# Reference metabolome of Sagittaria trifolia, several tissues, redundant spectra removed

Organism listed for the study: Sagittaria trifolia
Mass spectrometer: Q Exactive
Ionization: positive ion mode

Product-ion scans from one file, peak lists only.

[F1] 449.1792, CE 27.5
+++ [20-100%] | 287.1253,449.1777
++ [5-20%] | 181.0497,208.0733,223.0602,225.0753,226.0844,287.0569
+ [0-5%] | 91.0547,165.0549

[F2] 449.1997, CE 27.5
+++ [20-100%] | 449.1996
++ [5-20%] | 299.0551,303.1414
+ [0-5%] | 325.0712,329.0659,353.0648,383.0755,395.0750,413.0850,431.0959

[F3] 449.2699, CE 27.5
+++ [20-100%] | 95.0109,159.0088,449.2696
+ [0-5%] | 81.0706

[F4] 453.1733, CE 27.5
+++ [20-100%] | 453.1729
+ [0-5%] | 63.9214,86.0969,181.0501,184.0732,201.0540,270.8572,305.0858,307.1153,446.9140

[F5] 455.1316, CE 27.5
+++ [20-100%] | 455.1330
++ [5-20%] | 98.9758,147.0444,199.0754,327.0750
+ [0-5%] | 70.8875,84.0814,265.0450,309.0651,335.0933

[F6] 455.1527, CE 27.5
+++ [20-100%] | 455.1525
+ [0-5%] | 72.0815,119.0500,147.0441,147.1492,177.0550,275.1396,293.1532,293.1867,317.0834

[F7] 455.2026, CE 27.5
+++ [20-100%] | 145.0285,177.0547
++ [5-20%] | 117.0338,438.1782
+ [0-5%] | 89.0392,149.0597,178.0582,339.1064

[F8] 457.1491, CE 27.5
+++ [20-100%] | 98.9759,116.9863,131.0019,158.9964,173.0121,177.0070,191.0229,251.0956,295.1880,457.1462

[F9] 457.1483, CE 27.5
+++ [20-100%] | 98.9758,116.9862,371.1372,389.1483,457.1471
++ [5-20%] | 145.0286,177.0075,177.0548,178.0583,413.1543

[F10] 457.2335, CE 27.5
+++ [20-100%] | 137.0598,201.0547,277.0860,290.0573,305.0807,337.1069,355.1176,457.2349
++ [5-20%] | 234.0675,262.0625

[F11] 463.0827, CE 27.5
+++ [20-100%] | 120.9666,150.9769,203.0524,365.1056,381.0793,403.0606
++ [5-20%] | 94.9301,180.9883,241.0104,244.9018

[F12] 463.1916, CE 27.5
+++ [20-100%] | 160.9670,463.1915

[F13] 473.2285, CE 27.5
+++ [20-100%] | 137.0598,167.0705,201.0546,213.0548,305.0800,335.0914,337.1070,355.1179,367.1180,385.1279

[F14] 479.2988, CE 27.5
+++ [20-100%] | 461.2874,479.2983
++ [5-20%] | 195.0032,393.2251
+ [0-5%] | 57.0707,81.0708,95.0863,285.2431,387.2526,462.2906

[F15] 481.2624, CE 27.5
+++ [20-100%] | 481.2623
+ [0-5%] | 70.0353,338.9678

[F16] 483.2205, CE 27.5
+++ [20-100%] | 483.2197
+ [0-5%] | 55.0637,81.0706,119.0859,121.1014,217.1590,235.1698,303.2327,321.1674,338.9711

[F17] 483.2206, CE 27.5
+++ [20-100%] | 483.2204
+ [0-5%] | 69.0345,73.0295,85.0290,95.0861,161.0022,203.0526,259.0794,303.2330,321.1675

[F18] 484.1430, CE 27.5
+++ [20-100%] | 484.1427
+ [0-5%] | 70.0657,86.0972,121.0652,184.0731,286.9630,317.0833,335.1042,392.2248

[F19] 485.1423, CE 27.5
+++ [20-100%] | 179.0380,197.0486,425.1481,485.1411
++ [5-20%] | 98.9757,215.0592,219.0175,223.0642,237.0281,281.1057

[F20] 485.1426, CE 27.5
+++ [20-100%] | 485.1429
++ [5-20%] | 98.9759,219.0181,237.0258,339.0753,357.0862
+ [0-5%] | 56.9655,116.9861,128.9861,455.1502

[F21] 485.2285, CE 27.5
+++ [20-100%] | 290.0572,305.0805,333.0756,365.1019
++ [5-20%] | 234.0676,262.0625,277.0857,287.0702,318.0522,467.2179

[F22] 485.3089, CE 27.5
+++ [20-100%] | 485.3088
+ [0-5%] | 59.0836,116.9883,164.9199,316.0150

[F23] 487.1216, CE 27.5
+++ [20-100%] | 487.1213
+ [0-5%] | 71.0073,112.0509,202.8912,294.6842,306.9011,320.7014,365.0848,480.3413

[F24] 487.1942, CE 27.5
+++ [20-100%] | 487.1946
+ [0-5%] | 91.0553,98.9760,107.0854,189.0077,190.0499,248.0658,266.1993,291.0362,349.0554

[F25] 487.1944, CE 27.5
+++ [20-100%] | 487.1948
+ [0-5%] | 85.0292,85.0654,86.0975,98.9758,162.1171,217.0266,319.0870

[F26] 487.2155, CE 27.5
+++ [20-100%] | 335.0946,487.2142
++ [5-20%] | 86.0971
+ [0-5%] | 145.0284,177.0548,199.1808,227.1754,261.1450,275.0741,355.1726

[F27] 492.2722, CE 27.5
+++ [20-100%] | 86.0971,184.0735
++ [5-20%] | 60.0817,104.1075,125.0001,351.2526,492.2726
+ [0-5%] | 71.0737,81.0706,98.9846

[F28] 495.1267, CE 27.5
+++ [20-100%] | 495.1265
++ [5-20%] | 69.3142
+ [0-5%] | 53.2894,78.0740,81.1222,98.2350,118.9874,136.7714,146.5063

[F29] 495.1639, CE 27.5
+++ [20-100%] | 495.1628
++ [5-20%] | 56.9657,98.9758,289.1110,331.1216,451.1718
+ [0-5%] | 116.9862,247.1002,265.1113,307.1225

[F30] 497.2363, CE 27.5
+++ [20-100%] | 497.2358
+ [0-5%] | 70.0294,98.9760,259.0796,261.1464,274.9757,335.1834,338.9679,411.0865,453.0980

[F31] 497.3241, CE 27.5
+++ [20-100%] | 195.0993,497.3217
+ [0-5%] | 55.0549,57.0707,69.0707,81.0705,89.0601,134.9820,167.0090,340.2934

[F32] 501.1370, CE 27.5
+++ [20-100%] | 501.1368
+ [0-5%] | 70.0660,105.0374,147.0446,175.9447,267.1456,334.2693,469.1103

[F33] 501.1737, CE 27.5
+++ [20-100%] | 501.1730
+ [0-5%] | 55.0550,65.0858,69.9468,69.9501,100.1125,107.0861,210.1518,333.0593,492.3599

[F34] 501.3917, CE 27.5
+++ [20-100%] | 501.3914
+ [0-5%] | 67.0549,69.0706,69.3020

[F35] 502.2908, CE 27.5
+++ [20-100%] | 72.0816
++ [5-20%] | 502.2903
+ [0-5%] | 70.0659

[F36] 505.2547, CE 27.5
+++ [20-100%] | 117.0339,145.0285,177.0547,209.0809,505.2544
++ [5-20%] | 89.0391,149.0600,201.0555,279.1709,355.1194

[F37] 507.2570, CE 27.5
+++ [20-100%] | 507.2566
+ [0-5%] | 57.9577,166.0074,246.2092

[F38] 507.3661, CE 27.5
+++ [20-100%] | 507.3658
+ [0-5%] | 55.9242,124.8766,195.0990,201.1603,207.7874,247.1832

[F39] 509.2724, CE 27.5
+++ [20-100%] | 509.2722
+ [0-5%] | 203.0523

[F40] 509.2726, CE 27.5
+++ [20-100%] | 509.2724
+ [0-5%] | 70.8818,70.8851,104.9932,131.1349,185.0422,298.7196

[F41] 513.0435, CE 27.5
+++ [20-100%] | 102.8563,235.0217,253.2426,348.2346,351.0127

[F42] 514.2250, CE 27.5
+++ [20-100%] | 136.9311,154.9417,172.9524,228.9784,317.1786,453.1715,471.1830,514.2317
++ [5-20%] | 190.9628,210.9675

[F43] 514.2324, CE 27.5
+++ [20-100%] | 136.9286,154.9389,172.9495,179.9794,228.9785,317.1785,453.1715,471.1832,514.2321
++ [5-20%] | 210.9679

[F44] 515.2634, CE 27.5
+++ [20-100%] | 515.2632
+ [0-5%] | 74.9503,81.0708,183.8902,236.2907

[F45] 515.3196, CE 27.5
+++ [20-100%] | 515.3195
+ [0-5%] | 69.2649,185.0421

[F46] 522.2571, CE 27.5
+++ [20-100%] | 124.9377,167.9798,522.2568
++ [5-20%] | 67.0551,81.0707,142.9480,184.0735,185.9904,337.2737,461.2037

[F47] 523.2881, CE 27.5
+++ [20-100%] | 523.2877
+ [0-5%] | 72.0816,185.0423,203.0533,259.0786

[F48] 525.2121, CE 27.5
+++ [20-100%] | 56.9657,98.9758,116.9862,158.9966,177.0072,219.0176,439.1998,481.2114,507.1991,525.2087

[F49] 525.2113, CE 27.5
+++ [20-100%] | 439.1998,481.2133,525.2088
++ [5-20%] | 56.9656,98.9759,267.1266,421.1897
+ [0-5%] | 116.9865,225.1167,277.1480

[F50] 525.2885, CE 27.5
+++ [20-100%] | 525.2881
+ [0-5%] | 368.3967

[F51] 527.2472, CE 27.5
+++ [20-100%] | 287.0373,289.0528,527.2435
++ [5-20%] | 279.1929,483.2585
+ [0-5%] | 209.0820,223.0416,245.0634,268.0732,509.2308

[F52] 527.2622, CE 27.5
+++ [20-100%] | 527.2615
+ [0-5%] | 67.0551,91.0548,98.9760,195.0034,293.0545,309.1746,344.1475,368.8930,477.1842

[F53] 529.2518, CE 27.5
+++ [20-100%] | 198.9744,437.2043,529.2516
++ [5-20%] | 124.9377,256.2646
+ [0-5%] | 67.0551,79.0550,81.0706,93.0704,511.2401

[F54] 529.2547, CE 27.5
+++ [20-100%] | 201.0534,256.0604,263.0705,323.0912,440.1704
++ [5-20%] | 72.0815,235.0753,280.0731,298.1073,316.1176

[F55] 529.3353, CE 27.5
+++ [20-100%] | 529.3349
+ [0-5%] | 214.1809,367.2832,401.2293

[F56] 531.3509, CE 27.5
+++ [20-100%] | 531.3506
+ [0-5%] | 91.0551,104.9928,109.0295,403.2441,405.2264

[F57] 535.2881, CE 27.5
+++ [20-100%] | 535.2880
+ [0-5%] | 104.1074,185.0420,203.0527,299.0632,415.0342

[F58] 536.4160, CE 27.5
+++ [20-100%] | 86.0971,125.0000,184.0734
++ [5-20%] | 60.0817,501.3789
+ [0-5%] | 71.0738,81.0706,98.9847,104.1075,299.0617

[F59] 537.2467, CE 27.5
+++ [20-100%] | 299.0618,537.2478
++ [5-20%] | 73.0474,91.0579,167.0554,168.0547,283.0314,300.0629,345.9765,375.2141

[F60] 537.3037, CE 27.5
+++ [20-100%] | 537.3036
+ [0-5%] | 203.0534,489.7801
